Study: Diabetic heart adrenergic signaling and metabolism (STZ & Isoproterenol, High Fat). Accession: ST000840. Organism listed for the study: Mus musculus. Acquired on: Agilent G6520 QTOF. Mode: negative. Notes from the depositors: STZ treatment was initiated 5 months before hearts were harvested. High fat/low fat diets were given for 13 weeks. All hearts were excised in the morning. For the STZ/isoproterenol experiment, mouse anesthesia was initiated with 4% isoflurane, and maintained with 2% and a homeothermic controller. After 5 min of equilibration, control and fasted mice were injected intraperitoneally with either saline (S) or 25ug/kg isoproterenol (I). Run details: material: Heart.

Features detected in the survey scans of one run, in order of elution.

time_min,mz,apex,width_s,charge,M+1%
12.64,472.249,9.3e2,4,-,-
12.64,253.023,7.9e2,9,-,-
12.64,448.270,7.4e2,13,-,-
12.67,176.896,1.1e3,8,-,-
12.67,673.363,1.1e3,12,-,-
12.67,427.132,1.1e3,14,-,-
12.67,248.045,9.1e2,73,-,-
12.67,217.103,7.2e2,22,-,-
12.69,347.094,1.6e3,23,-,-
12.69,233.926,1.5e3,44,-,-
12.69,513.294,1.1e3,91,-,-
12.69,389.120,9.8e2,10,-,-
12.69,176.900,9.2e2,12,-,-
12.69,390.128,7.6e2,11,-,-
12.70,204.913,7.2e2,34,-,-
12.70,445.217,7.0e2,7,-,-
12.70,520.114,6.9e2,34,-,-
12.74,177.038,9.5e2,10,-,-
12.74,146.033,7.8e2,16,-,-
12.75,402.141,9.3e2,19,-,-
12.75,192.071,7.7e2,34,-,-
12.77,501.266,1.4e3,97,-,-
12.77,331.103,1.1e3,28,-,-
12.79,250.982,1.4e3,13,-,-
12.79,199.806,1.0e3,103,-,-
12.80,434.292,9.4e2,21,-,-
12.80,607.377,7.6e2,64,1,47
12.82,488.281,1.2e3,16,-,-
12.82,214.918,7.5e2,14,-,-
12.84,116.964,1.7e3,79,-,-
12.84,193.057,7.7e2,25,-,-
12.85,174.955,1.1e3,7,-,-
12.85,434.300,1.1e3,8,-,-
12.85,617.350,6.9e2,19,-,-
12.87,211.080,1.0e3,38,-,-
12.87,389.123,8.5e2,10,-,-
12.87,513.288,7.9e2,10,-,-
12.89,276.052,1.2e3,22,-,-
12.90,444.241,9.8e2,21,-,-
12.92,223.047,1.5e3,14,-,-
